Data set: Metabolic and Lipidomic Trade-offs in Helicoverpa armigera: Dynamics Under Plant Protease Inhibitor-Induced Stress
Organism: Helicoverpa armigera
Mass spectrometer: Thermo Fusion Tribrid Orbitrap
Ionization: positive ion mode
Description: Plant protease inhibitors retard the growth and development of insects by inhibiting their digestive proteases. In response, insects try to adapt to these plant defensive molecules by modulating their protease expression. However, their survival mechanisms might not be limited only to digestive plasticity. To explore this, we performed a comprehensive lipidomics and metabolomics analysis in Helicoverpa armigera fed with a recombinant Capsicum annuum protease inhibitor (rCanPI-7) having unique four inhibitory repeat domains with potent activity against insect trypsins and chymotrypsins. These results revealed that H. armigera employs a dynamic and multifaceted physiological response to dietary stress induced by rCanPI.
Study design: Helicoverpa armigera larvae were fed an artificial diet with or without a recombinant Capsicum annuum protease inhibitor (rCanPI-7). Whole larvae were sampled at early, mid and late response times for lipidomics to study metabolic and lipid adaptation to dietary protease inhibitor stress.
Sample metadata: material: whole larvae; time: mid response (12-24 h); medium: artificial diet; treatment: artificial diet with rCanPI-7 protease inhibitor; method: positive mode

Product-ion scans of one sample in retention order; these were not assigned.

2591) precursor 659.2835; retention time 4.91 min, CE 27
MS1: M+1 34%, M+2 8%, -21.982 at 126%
strong (>30%): 659.283
weak (<5%): 133.085 89.059

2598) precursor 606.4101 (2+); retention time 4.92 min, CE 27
strong (>30%): 283.261 171.137 227.199
medium (5-30%): 133.085 89.059 173.503 307.261 177.111 155.069 284.265

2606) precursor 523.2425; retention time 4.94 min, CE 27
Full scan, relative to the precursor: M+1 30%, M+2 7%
strong (>30%): 184.072 523.242
medium (5-30%): 185.076 104.106 505.344
weak (<5%): 105.110 86.096 407.857 168.999 261.895

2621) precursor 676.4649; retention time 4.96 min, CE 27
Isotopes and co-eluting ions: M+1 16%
strong (>30%): 324.187 267.121 529.303 268.124 323.183 417.178 416.176 325.189 473.241 472.238

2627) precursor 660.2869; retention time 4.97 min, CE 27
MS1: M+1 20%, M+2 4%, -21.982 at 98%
strong (>30%): 660.287
weak (<5%): 173.501

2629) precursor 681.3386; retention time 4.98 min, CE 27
strong (>30%): 552.329 608.390 496.264 664.454

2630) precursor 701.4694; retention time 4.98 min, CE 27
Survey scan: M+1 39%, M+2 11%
strong (>30%): 660.287
medium (5-30%): 659.282
weak (<5%): 259.166 184.072 408.296 660.350 327.826 588.950

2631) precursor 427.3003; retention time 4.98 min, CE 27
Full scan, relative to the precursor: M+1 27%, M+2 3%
strong (>30%): 427.300
weak (<5%): 324.324

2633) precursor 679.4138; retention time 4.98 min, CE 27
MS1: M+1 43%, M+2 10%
strong (>30%): 679.414
weak (<5%): 679.551 679.278 679.305

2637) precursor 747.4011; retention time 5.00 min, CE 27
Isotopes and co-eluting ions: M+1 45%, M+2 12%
strong (>30%): 679.414

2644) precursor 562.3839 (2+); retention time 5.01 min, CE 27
strong (>30%): 283.261
medium (5-30%): 133.085 89.059 503.250 284.265 177.111
weak (<5%): 155.069 87.044 99.044 162.955

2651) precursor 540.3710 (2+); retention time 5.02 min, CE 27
strong (>30%): 283.261 133.085 327.199
medium (5-30%): 89.059 177.111 284.265
weak (<5%): 155.069 87.044 283.173 99.044

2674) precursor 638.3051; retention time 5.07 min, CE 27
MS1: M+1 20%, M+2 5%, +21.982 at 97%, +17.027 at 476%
strong (>30%): 582.243 526.180
medium (5-30%): 581.239 638.303 525.177 393.084 470.118 394.087 337.021
weak (<5%): 338.025

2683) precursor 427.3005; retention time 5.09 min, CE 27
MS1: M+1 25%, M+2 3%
strong (>30%): 427.300
weak (<5%): 324.324

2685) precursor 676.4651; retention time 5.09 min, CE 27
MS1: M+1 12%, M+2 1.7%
strong (>30%): 324.187 267.121 529.303 268.124 184.072 323.183 325.189 416.176 473.241 417.179

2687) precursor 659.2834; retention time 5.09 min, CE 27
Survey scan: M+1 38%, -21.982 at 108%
strong (>30%): 659.283
weak (<5%): 133.085 89.059

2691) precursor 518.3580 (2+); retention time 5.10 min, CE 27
strong (>30%): 283.261
medium (5-30%): 133.085 89.059 284.265
weak (<5%): 177.111 155.069 719.402 99.044 87.044 173.499

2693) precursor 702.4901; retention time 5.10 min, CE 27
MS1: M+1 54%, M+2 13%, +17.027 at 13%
strong (>30%): 133.085 89.059 184.072
medium (5-30%): 661.289 177.111 323.183 415.172 267.121 226.950 433.183

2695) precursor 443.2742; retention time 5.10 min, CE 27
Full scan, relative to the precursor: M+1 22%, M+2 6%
strong (>30%): 365.387 148.840 443.275 148.849 90.976 148.831 148.859 366.370 135.009 148.105

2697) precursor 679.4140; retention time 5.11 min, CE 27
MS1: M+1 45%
strong (>30%): 679.414
weak (<5%): 679.552 679.277 679.304

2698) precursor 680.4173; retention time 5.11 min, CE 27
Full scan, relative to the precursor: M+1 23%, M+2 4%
strong (>30%): 680.417
weak (<5%): 551.325 607.387 495.263 663.449

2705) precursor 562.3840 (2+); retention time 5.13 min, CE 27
strong (>30%): 283.261
medium (5-30%): 133.085 89.059 307.261 104.106 503.250 227.199 284.264 171.137 177.111

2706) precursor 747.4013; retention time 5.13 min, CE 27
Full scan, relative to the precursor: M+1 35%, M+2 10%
strong (>30%): 679.414
weak (<5%): 133.085 89.059

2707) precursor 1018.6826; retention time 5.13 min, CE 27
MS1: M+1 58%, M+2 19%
strong (>30%): 283.261
medium (5-30%): 89.059 133.085
weak (<5%): 99.043 87.043 155.069

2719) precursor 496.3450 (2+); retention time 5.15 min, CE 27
strong (>30%): 283.261
medium (5-30%): 133.085 283.173 89.059 177.111 184.072
weak (<5%): 284.265 155.069 99.044 675.375

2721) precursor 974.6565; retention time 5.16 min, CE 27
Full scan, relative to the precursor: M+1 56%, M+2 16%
strong (>30%): 283.261
medium (5-30%): 89.059 133.085
weak (<5%): 155.069 99.044 87.044 111.044

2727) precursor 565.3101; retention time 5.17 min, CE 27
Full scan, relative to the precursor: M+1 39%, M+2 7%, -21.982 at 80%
strong (>30%): 565.310
medium (5-30%): 401.228
weak (<5%): 283.261 148.842 417.221 148.833 148.851 133.085 148.824 389.189

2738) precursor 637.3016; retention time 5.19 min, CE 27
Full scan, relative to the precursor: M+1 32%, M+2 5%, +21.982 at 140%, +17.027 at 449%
strong (>30%): 581.239 525.177
medium (5-30%): 393.084 637.300 337.021 469.114

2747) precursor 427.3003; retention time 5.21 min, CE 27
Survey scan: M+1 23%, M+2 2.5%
strong (>30%): 427.300
weak (<5%): 324.324

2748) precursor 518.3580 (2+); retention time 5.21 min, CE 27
strong (>30%): 283.261
medium (5-30%): 133.085 89.059 307.261 284.265
weak (<5%): 177.111 155.069 719.402 87.044 99.044

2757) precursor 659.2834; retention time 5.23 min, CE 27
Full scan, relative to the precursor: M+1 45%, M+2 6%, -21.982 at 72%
strong (>30%): 659.283
weak (<5%): 89.059 133.085 601.368 541.348 134.088 410.245 586.319 270.976 168.082

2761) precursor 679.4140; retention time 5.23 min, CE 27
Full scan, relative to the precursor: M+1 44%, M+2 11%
strong (>30%): 679.414
weak (<5%): 184.072

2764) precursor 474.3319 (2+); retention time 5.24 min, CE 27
strong (>30%): 283.261
medium (5-30%): 89.059 133.085 307.261 207.100 284.265
weak (<5%): 155.069 208.104 87.044 631.350

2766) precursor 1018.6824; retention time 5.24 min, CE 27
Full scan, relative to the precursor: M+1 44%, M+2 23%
strong (>30%): 283.261
medium (5-30%): 89.059 133.085
weak (<5%): 87.043 155.069 111.043

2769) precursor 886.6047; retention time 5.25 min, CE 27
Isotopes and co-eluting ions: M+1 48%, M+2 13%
strong (>30%): 283.261
medium (5-30%): 89.059
weak (<5%): 133.085 99.044 155.069 87.044

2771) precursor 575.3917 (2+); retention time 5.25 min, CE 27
strong (>30%): 309.277
medium (5-30%): 133.085 89.059 507.268 227.199 310.280 171.137 173.501 177.111 199.168

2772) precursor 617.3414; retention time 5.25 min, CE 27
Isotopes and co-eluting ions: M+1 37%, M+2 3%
strong (>30%): 617.340 133.100
medium (5-30%): 302.824 370.263 218.919 518.593 225.047 356.275 297.245

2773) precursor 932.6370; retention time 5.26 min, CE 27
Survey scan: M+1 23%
strong (>30%): 283.261 284.265
medium (5-30%): 285.268 89.059 133.085 99.043
weak (<5%): 87.043 407.907 495.970 273.168

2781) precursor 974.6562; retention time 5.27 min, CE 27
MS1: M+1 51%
strong (>30%): 283.261
medium (5-30%): 133.085 89.059
weak (<5%): 87.044 155.070 99.044

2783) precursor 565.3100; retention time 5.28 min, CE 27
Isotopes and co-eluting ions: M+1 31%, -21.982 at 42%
strong (>30%): 565.308
medium (5-30%): 401.227
weak (<5%): 417.221 547.339

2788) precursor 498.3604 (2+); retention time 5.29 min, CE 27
strong (>30%): 283.261
medium (5-30%): 133.085 89.059 177.111 284.265 226.950
weak (<5%): 285.178 283.173 284.177 158.963

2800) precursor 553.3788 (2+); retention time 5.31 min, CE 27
strong (>30%): 309.277
medium (5-30%): 133.085 89.059 310.280 227.199 171.137 177.111 87.044
weak (<5%): 173.502 155.069

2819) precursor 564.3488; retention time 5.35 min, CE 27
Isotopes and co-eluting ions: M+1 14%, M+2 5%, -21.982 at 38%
strong (>30%): 564.349
weak (<5%): 546.339 434.286

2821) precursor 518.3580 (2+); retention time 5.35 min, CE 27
strong (>30%): 283.261
medium (5-30%): 133.085 89.059 307.261 284.265 184.072
weak (<5%): 173.503 155.070 177.111 87.043

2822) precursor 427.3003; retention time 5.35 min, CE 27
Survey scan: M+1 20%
strong (>30%): 427.300
weak (<5%): 324.324 173.496 85.028

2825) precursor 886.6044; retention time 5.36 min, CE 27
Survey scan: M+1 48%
strong (>30%): 283.261
medium (5-30%): 133.085 89.059
weak (<5%): 99.044 87.044 155.069

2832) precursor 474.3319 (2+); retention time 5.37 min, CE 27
strong (>30%): 283.261
medium (5-30%): 207.100 133.085 89.059 307.261 208.104 284.265
weak (<5%): 155.070 177.111 99.043

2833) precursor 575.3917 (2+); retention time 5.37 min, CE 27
strong (>30%): 227.199 171.137 309.277
medium (5-30%): 133.085 89.059 199.168 87.044 507.267
weak (<5%): 99.043 155.069

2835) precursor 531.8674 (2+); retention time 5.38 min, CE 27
strong (>30%): 309.277 310.280
medium (5-30%): 133.100 133.085 89.059 134.104 177.111 155.069 173.497 189.111

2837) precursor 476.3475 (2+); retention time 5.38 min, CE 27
strong (>30%): 283.261 133.085
medium (5-30%): 89.059 177.111 173.503
weak (<5%): 284.264 87.043 95.085 417.296 635.380

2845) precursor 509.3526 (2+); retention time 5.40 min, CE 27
strong (>30%): 309.277
medium (5-30%): 133.085 89.059 177.111 310.280 155.069
weak (<5%): 675.375 99.044 368.322 87.044

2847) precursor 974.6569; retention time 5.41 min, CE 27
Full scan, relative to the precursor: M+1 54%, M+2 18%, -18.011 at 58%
strong (>30%): 283.261
medium (5-30%): 89.059 133.085
weak (<5%): 87.044 99.043 171.137 227.198

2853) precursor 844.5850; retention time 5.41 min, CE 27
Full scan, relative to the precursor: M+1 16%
strong (>30%): 283.261 284.264 285.268
medium (5-30%): 133.085 89.059 184.072 99.043
weak (<5%): 408.915 155.069 287.147

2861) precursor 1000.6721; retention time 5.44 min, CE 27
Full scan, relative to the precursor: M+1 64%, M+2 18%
strong (>30%): 309.277
medium (5-30%): 89.059 133.085
weak (<5%): 155.069 87.043 99.043 177.111

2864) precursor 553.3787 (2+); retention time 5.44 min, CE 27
strong (>30%): 309.277 227.199 171.137
medium (5-30%): 199.168 89.059 133.085 173.499 155.069 177.111 310.279

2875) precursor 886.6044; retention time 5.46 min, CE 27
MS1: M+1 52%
strong (>30%): 283.261
medium (5-30%): 89.059
weak (<5%): 133.085

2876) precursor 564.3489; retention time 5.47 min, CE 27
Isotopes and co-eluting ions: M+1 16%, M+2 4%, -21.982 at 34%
strong (>30%): 564.349
weak (<5%): 546.338 434.286 133.085

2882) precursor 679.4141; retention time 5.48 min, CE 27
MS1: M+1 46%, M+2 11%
strong (>30%): 679.414
weak (<5%): 184.072 406.178 406.084 598.272 98.977 516.169 129.166 405.996 301.878

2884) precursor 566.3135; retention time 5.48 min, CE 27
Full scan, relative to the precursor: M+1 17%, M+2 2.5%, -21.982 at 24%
strong (>30%): 566.311
medium (5-30%): 226.950 402.231
weak (<5%): 401.226 158.963 358.745 418.226 188.017 407.482 90.878

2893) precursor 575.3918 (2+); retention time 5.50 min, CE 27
strong (>30%): 227.199 171.137 309.277
medium (5-30%): 173.502 133.085 89.059 177.111 199.168
weak (<5%): 87.044 111.044

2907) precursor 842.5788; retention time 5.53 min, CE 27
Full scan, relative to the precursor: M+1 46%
strong (>30%): 283.261
weak (<5%): 133.085 89.059 99.044 155.069

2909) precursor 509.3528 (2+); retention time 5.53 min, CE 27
strong (>30%): 309.277
medium (5-30%): 133.085 89.059 177.111 368.322 155.069 310.280 142.938
weak (<5%): 171.137 265.251

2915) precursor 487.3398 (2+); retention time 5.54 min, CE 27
strong (>30%): 309.277 133.100
medium (5-30%): 134.104 133.085 419.274 89.059 310.281 375.170 135.107 221.079

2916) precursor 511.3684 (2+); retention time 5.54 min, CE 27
strong (>30%): 309.277 133.085 89.059
medium (5-30%): 177.111 339.343 310.280 221.137 173.498
weak (<5%): 87.043 679.405

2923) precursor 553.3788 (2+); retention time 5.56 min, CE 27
strong (>30%): 227.199 171.137
medium (5-30%): 309.277 89.059 133.085 173.497 199.168
weak (<5%): 87.044 155.069 99.044

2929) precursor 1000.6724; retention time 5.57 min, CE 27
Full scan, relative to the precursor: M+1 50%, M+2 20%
strong (>30%): 309.277
medium (5-30%): 227.199 171.136 89.059 133.085
weak (<5%): 99.043 199.168 817.537 406.995 309.297

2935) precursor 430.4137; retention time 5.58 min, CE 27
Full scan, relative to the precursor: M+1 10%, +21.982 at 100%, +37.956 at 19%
strong (>30%): 430.413 201.203
medium (5-30%): 200.200 256.234 257.236 202.207 158.963 255.230 90.976
weak (<5%): 85.028

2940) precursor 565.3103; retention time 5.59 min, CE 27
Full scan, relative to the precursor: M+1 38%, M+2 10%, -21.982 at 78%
strong (>30%): 565.309
medium (5-30%): 401.227
weak (<5%): 417.221 253.139 406.924 459.935 212.207 406.893

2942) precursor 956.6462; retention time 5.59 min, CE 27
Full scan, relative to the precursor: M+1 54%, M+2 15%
strong (>30%): 309.277
medium (5-30%): 89.059 133.085
weak (<5%): 171.137 227.199 99.043 87.043 155.069 111.043

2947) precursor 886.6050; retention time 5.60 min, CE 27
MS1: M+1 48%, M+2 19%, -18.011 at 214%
strong (>30%): 283.261
medium (5-30%): 89.059 133.085
weak (<5%): 87.043 99.044

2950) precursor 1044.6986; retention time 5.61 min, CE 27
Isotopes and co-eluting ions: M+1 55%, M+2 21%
strong (>30%): 227.199 171.137
medium (5-30%): 309.277 199.168
weak (<5%): 407.789 87.044 155.070 99.044 89.059 133.085

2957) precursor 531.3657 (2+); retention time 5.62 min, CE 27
strong (>30%): 227.199 171.137
medium (5-30%): 309.277 133.100 133.085 89.059 134.104 199.168
weak (<5%): 189.111 155.070

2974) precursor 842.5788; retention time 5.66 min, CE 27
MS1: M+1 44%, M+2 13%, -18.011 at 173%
strong (>30%): 283.261
medium (5-30%): 89.059 133.085
weak (<5%): 184.072 155.069

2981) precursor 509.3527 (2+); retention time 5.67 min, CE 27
strong (>30%): 227.199 309.277 171.137 463.231
medium (5-30%): 133.085 389.195 89.059 199.168 198.988 173.498

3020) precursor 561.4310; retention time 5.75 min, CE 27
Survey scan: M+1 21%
strong (>30%): 501.319 220.933 147.079 288.921 147.116 107.085 153.089 121.100 95.085 81.069

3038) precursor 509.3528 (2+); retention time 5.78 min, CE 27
strong (>30%): 227.199 171.137 309.277 463.231
medium (5-30%): 389.196 133.085 89.059 173.496 198.987 199.167

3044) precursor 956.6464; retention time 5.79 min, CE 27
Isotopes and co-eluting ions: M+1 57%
strong (>30%): 227.199 171.137 309.277
medium (5-30%): 199.168
weak (<5%): 133.085 99.043 89.059 155.069 111.043

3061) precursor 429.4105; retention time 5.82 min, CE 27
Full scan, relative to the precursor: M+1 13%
strong (>30%): 429.411 200.200 256.233 201.203
medium (5-30%): 255.230 85.028
weak (<5%): 370.301 86.031 338.340 88.075

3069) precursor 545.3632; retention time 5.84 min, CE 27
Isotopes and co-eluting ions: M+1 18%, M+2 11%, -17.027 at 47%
strong (>30%): 133.100 134.104
medium (5-30%): 153.090 213.147 214.150 147.080
weak (<5%): 154.093 231.158 171.100 91.054

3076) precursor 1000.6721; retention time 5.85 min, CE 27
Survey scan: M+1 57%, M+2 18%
strong (>30%): 171.137 227.199
medium (5-30%): 309.277 199.168
weak (<5%): 406.457 406.376 99.044 291.345 155.069 747.141

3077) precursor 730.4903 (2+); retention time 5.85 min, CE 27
strong (>30%): 227.199 199.168
medium (5-30%): 173.502 133.085 255.231 171.137 89.059 184.072 177.111 243.121

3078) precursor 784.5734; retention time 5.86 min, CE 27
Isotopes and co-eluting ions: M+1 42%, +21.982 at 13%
strong (>30%): 309.277 184.072
medium (5-30%): 89.059 133.085
weak (<5%): 482.323 177.111 202.083 353.303 185.076 86.096

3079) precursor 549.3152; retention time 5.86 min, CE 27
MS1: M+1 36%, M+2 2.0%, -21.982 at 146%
strong (>30%): 549.315
weak (<5%): 401.227

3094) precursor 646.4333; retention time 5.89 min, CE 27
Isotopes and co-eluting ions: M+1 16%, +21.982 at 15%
strong (>30%): 263.124 264.127 221.113
medium (5-30%): 191.103 646.429 222.117 333.201 334.205 195.098 335.215

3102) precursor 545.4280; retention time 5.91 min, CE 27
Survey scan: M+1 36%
strong (>30%): 133.100 134.104
medium (5-30%): 153.090 213.147 147.079 214.151
weak (<5%): 154.093 231.157 91.054 171.100

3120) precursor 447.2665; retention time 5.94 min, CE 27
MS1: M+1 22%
strong (>30%): 379.279
medium (5-30%): 90.976
weak (<5%): 361.023 327.225

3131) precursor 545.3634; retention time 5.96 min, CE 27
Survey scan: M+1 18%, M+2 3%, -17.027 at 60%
strong (>30%): 133.100 134.104
medium (5-30%): 153.090 213.147 127.075 214.151 171.101 147.080 154.093
weak (<5%): 91.054

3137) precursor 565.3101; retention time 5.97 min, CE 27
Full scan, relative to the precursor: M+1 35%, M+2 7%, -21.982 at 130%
strong (>30%): 565.311
weak (<5%): 401.227 417.224 331.150

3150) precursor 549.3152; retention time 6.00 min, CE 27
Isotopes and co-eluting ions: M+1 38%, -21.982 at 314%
strong (>30%): 549.315
weak (<5%): 401.227

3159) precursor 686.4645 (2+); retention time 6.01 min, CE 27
strong (>30%): 227.199 199.168 686.465
medium (5-30%): 255.230 133.085 147.075 89.059 171.137 129.065 130.049

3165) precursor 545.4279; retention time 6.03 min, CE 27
strong (>30%): 133.100 134.104
medium (5-30%): 153.090 213.147 171.101 127.075 154.093 147.080 214.150
weak (<5%): 91.054

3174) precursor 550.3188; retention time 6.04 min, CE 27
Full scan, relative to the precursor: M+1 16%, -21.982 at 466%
strong (>30%): 550.319
medium (5-30%): 184.072 104.107
weak (<5%): 202.084 482.323 532.375 343.741 402.231 211.774 302.779

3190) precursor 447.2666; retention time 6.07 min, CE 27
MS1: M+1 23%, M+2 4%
strong (>30%): 379.279 90.976
medium (5-30%): 361.023
weak (<5%): 327.225 91.057 167.054 359.026 149.044 343.013

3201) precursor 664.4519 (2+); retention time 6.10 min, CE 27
strong (>30%): 227.199 199.168 255.230
medium (5-30%): 552.329 171.137 133.085 608.390 89.059 496.265 147.079

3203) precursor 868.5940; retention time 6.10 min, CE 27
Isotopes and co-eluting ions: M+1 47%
strong (>30%): 227.199 171.137
medium (5-30%): 309.277 199.168
weak (<5%): 89.059 155.069

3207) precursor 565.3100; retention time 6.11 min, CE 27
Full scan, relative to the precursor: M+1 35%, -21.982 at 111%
strong (>30%): 565.311
weak (<5%): 401.227 148.846 417.223 148.838 148.828 148.857 148.875 102.132 374.417

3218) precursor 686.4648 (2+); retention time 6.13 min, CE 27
strong (>30%): 227.199 255.230 199.168 171.137 686.464 173.502 133.085 89.059 129.065
medium (5-30%): 147.075

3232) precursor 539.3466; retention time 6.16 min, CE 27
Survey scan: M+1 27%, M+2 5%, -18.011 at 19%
strong (>30%): 284.265 184.072 283.261 539.347 104.106 479.338
medium (5-30%): 185.076 521.375 105.110 461.328

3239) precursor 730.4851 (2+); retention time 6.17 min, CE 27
strong (>30%): 323.147 379.209 471.199 489.210 583.323 527.261 415.173
medium (5-30%): 527.299 255.231 545.273

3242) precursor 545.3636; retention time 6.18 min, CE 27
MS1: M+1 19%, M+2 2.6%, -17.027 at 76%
strong (>30%): 133.100 134.104
medium (5-30%): 153.090 213.147 127.075 171.101 214.151 147.080 154.093
weak (<5%): 231.158
